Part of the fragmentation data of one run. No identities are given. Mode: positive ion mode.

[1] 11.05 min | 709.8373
687.173 100
686.839 95
687.507 71
687.840 41
706.854 24
688.172 20
706.517 14
706.187 14
707.502 11
707.757 8

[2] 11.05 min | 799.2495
799.250 100
750.882 21
750.213 9
686.833 9
687.178 9
750.553 8
751.219 7
687.515 5
696.485 5
359.246 4

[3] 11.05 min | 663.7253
663.725 100
484.671 10
599.436 9
534.372 8
519.352 8
540.381 7
303.201 7
482.332 7
346.227 7
446.299 7

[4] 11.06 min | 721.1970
721.197 100
431.300 3
701.514 3
496.349 3
701.849 3
380.270 3
373.256 2
448.318 2
489.350 2
460.326 2

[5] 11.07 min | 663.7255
663.726 100
184.991 9
549.392 8
380.269 7
158.973 7
497.350 7
451.293 6
563.388 6
561.412 6
172.120 6

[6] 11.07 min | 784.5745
784.574 100
735.871 30
736.209 29
735.543 24
736.536 19
736.879 8
721.518 6
765.550 5
737.546 5
736.070 5

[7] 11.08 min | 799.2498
799.252 100
750.877 9
751.204 9
750.546 8
735.529 8
750.211 8
687.174 6
735.866 6
751.553 5
686.831 5

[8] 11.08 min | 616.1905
616.193 100
343.246 61
433.284 48
299.203 34
598.409 33
108.090 31
467.339 31
206.994 31
523.355 31
610.123 28

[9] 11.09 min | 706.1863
706.186 100
687.172 36
686.839 26
687.503 21
702.516 12
438.313 7
702.172 7
679.501 7
117.097 6
467.325 5

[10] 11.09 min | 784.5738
784.573 100
735.871 22
735.535 11
736.207 11
736.542 8
736.879 5
475.828 4
445.303 4
496.357 4
263.203 4

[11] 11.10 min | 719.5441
380.267 100
491.347 96
467.335 95
447.317 84
402.278 80
409.291 78
389.270 75
518.367 70
117.098 68
438.811 68

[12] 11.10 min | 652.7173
652.717 100
447.309 20
599.431 15
621.435 14
534.868 14
497.342 14
526.370 14
638.470 13
649.723 13
191.136 13

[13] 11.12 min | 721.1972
721.197 100
431.296 2
380.265 2
351.238 2
402.278 1
438.308 1
373.255 1
409.291 1
402.778 1
563.406 1

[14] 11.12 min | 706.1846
706.185 100
686.838 8
687.174 5
438.310 5
409.289 4
496.353 4
687.501 3
351.239 3
702.522 3
117.097 2

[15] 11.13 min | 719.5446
389.272 100
447.312 86
563.409 66
496.353 65
518.369 58
491.340 56
496.855 52
117.098 50
313.213 49
460.323 49

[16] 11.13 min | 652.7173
652.719 100
585.418 14
440.293 13
432.287 10
599.927 10
491.336 9
585.913 8
446.312 8
453.322 8
535.384 8

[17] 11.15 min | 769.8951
769.896 100
721.192 16
721.531 12
720.857 9
721.860 8
722.203 6
722.538 4
482.344 3
504.847 3
226.967 3

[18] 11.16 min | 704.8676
389.273 100
409.287 100
438.312 89
467.331 88
701.842 72
563.406 71
505.361 70
702.174 56
679.495 54
496.351 53

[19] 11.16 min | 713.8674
711.509 100
711.765 77
489.347 76
438.309 70
117.097 62
711.990 60
447.314 58
373.258 57
518.871 54
467.832 53

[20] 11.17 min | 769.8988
769.897 100
721.194 16
720.860 12
721.526 11
721.863 4
706.533 3
446.803 3
722.201 3
438.306 3
453.310 2

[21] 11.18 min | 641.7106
641.710 100
373.255 24
273.183 17
163.006 15
555.928 15
327.244 15
217.129 14
555.388 13
335.739 12
401.938 12

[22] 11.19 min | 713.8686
711.508 100
711.264 84
467.329 66
433.297 59
460.324 53
711.761 52
489.343 52
438.316 50
431.305 48
460.818 43

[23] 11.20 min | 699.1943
496.358 100
467.332 85
438.312 70
380.266 57
409.290 52
117.098 50
525.380 46
389.274 44
409.794 43
351.245 43

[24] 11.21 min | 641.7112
641.714 100
409.283 17
490.341 15
373.255 14
417.788 14
327.243 13
639.388 13
480.323 13
577.917 13
158.973 12

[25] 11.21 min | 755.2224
755.224 100
706.857 30
706.525 17
706.184 14
707.523 8
707.195 7
313.220 5
477.332 4
512.369 4
496.354 3

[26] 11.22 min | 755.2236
755.225 100
706.855 29
706.524 18
706.188 15
707.192 8
482.342 4
438.819 4
707.529 4
496.363 4
735.540 3

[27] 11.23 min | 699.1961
438.314 100
496.359 91
467.334 90
409.293 82
438.813 80
447.315 60
351.242 55
380.267 50
313.217 48
117.098 45

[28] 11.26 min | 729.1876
706.521 100
706.188 69
706.857 59
707.190 25
707.525 12
725.865 7
726.535 6
726.203 5
725.530 5
706.457 5

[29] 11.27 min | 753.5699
706.521 100
706.187 79
706.856 52
707.192 20
511.363 13
707.526 12
447.320 11
482.338 10
453.317 8
750.549 8

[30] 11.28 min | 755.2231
755.223 100
706.186 12
706.855 11
706.520 11
707.193 4
707.520 2
215.156 2
409.789 2
467.325 2
453.814 2

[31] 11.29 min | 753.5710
706.186 100
706.523 97
706.858 57
707.190 31
482.343 16
679.485 12
511.363 11
707.530 11
447.313 10
737.545 10

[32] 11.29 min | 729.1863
706.521 100
706.185 87
706.855 58
707.192 35
725.868 19
725.543 15
707.523 14
726.200 9
726.856 7
725.183 6

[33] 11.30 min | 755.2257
755.225 100
706.857 6
706.190 6
707.190 5
706.523 5
482.343 3
431.303 2
707.527 2
424.292 1
477.337 1

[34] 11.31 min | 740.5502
740.548 100
720.862 11
721.202 10
576.923 7
438.321 6
721.524 6
525.376 5
496.360 4
431.813 4
447.314 4

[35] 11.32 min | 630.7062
630.706 100
409.788 22
158.981 18
351.733 17
429.190 16
163.006 16
455.308 16
598.909 15
607.198 14
421.944 14

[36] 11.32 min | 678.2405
678.237 100
447.300 13
526.368 12
540.880 12
407.263 11
373.248 11
409.790 11
419.287 11
656.970 9
482.483 9

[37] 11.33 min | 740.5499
740.548 100
737.537 3
433.299 3
438.309 3
576.410 3
447.324 3
721.537 3
720.870 3
375.249 3
409.295 2

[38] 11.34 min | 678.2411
678.239 100
663.968 12
475.328 12
570.409 12
498.847 11
612.454 10
395.264 10
541.367 10
371.238 9
482.837 8

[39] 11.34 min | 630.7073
630.705 100
496.363 12
289.013 11
590.415 11
570.400 11
99.087 10
402.275 10
628.381 10
235.175 9
506.182 9

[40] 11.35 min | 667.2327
667.233 100
226.961 18
663.488 15
417.787 13
417.291 13
635.480 12
525.384 11
388.789 10
663.130 10
533.375 9

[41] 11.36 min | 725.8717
725.872 100
706.523 33
706.187 28
706.856 19
389.273 7
467.339 6
707.527 5
496.853 5
447.325 5
707.188 4

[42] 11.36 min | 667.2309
667.233 100
496.368 11
467.325 11
562.905 11
158.974 10
525.391 10
663.544 10
504.359 10
409.296 9
305.180 9

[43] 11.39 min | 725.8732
725.873 100
706.523 10
706.190 6
438.311 5
706.854 4
467.335 4
505.366 3
707.192 3
117.097 3
621.456 3

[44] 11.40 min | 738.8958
736.779 100
380.267 83
489.349 70
431.304 59
496.364 56
409.291 55
525.377 54
438.312 53
737.273 50
433.304 42

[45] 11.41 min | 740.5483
740.548 100
402.282 2
496.855 2
438.315 2
621.450 1
491.344 1
467.834 1
489.344 1
723.535 1
737.545 1

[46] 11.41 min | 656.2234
656.225 100
505.332 9
652.956 9
652.721 9
490.847 8
591.433 8
117.099 7
158.978 7
439.800 7
417.265 7

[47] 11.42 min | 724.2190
447.318 100
496.854 92
438.314 72
505.363 68
721.531 65
409.290 60
496.358 58
380.267 58
186.133 50
409.791 48

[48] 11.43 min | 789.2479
789.251 100
740.882 26
740.545 24
741.219 19
157.111 13
741.552 12
505.366 9
99.087 8
400.283 7
388.757 7

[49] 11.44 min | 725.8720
725.871 100
438.313 4
467.335 3
380.266 3
389.270 2
409.792 2
496.358 2
706.189 2
409.290 2
496.857 2

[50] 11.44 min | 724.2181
467.336 100
496.356 94
447.318 88
409.289 75
380.268 73
563.404 70
438.315 68
496.859 64
525.378 62
721.199 56

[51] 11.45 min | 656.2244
656.223 100
505.832 12
598.426 11
570.409 9
611.422 8
653.264 8
513.376 8
607.427 8
461.822 8
577.399 8

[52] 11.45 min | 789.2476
789.247 100
740.545 24
740.877 21
740.214 14
741.552 7
157.130 7
725.868 6
741.212 6
725.767 4
708.008 4

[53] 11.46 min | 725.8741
725.874 100
438.311 4
409.288 3
525.382 2
496.359 2
380.269 2
679.497 2
467.335 2
621.454 1
505.366 1

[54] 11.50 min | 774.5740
774.575 100
725.873 39
726.210 34
725.533 31
726.540 26
726.868 15
313.224 9
569.415 9
725.940 7
215.161 7

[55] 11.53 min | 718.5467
438.313 100
409.292 92
496.357 90
447.320 83
496.866 69
186.136 69
117.099 63
467.840 62
313.218 61
389.273 59

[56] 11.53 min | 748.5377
725.537 100
725.875 92
726.210 69
726.543 46
726.878 31
706.195 12
745.232 11
745.558 10
725.670 7
725.765 6

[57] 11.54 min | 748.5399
725.541 100
725.874 92
726.210 56
726.543 32
726.883 15
745.546 8
727.524 7
725.691 7
733.519 7
745.234 7

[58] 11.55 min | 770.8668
725.875 100
725.540 95
726.210 73
726.540 39
726.878 17
419.287 10
409.287 9
482.345 8
380.271 7
424.795 7

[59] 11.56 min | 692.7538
692.752 100
656.488 25
411.274 20
357.003 14
439.309 14
465.317 13
650.218 13
663.695 13
158.973 12
432.977 12

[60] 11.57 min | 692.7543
692.753 100
483.342 33
511.861 27
689.250 23
363.229 23
460.652 21
628.828 20
272.170 19
656.753 19
277.228 18

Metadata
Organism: Mus musculus
Acquired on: maXis
Study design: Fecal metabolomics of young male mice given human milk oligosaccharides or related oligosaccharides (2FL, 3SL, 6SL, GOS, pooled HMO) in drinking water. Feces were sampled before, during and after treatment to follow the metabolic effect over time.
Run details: time: day after treatment: d8; material: feces; treatment stage: Post-treatment; method: C18 reverse phase, positive ESI LC-MS/MS; treatment: drinking water only (control)
MassIVE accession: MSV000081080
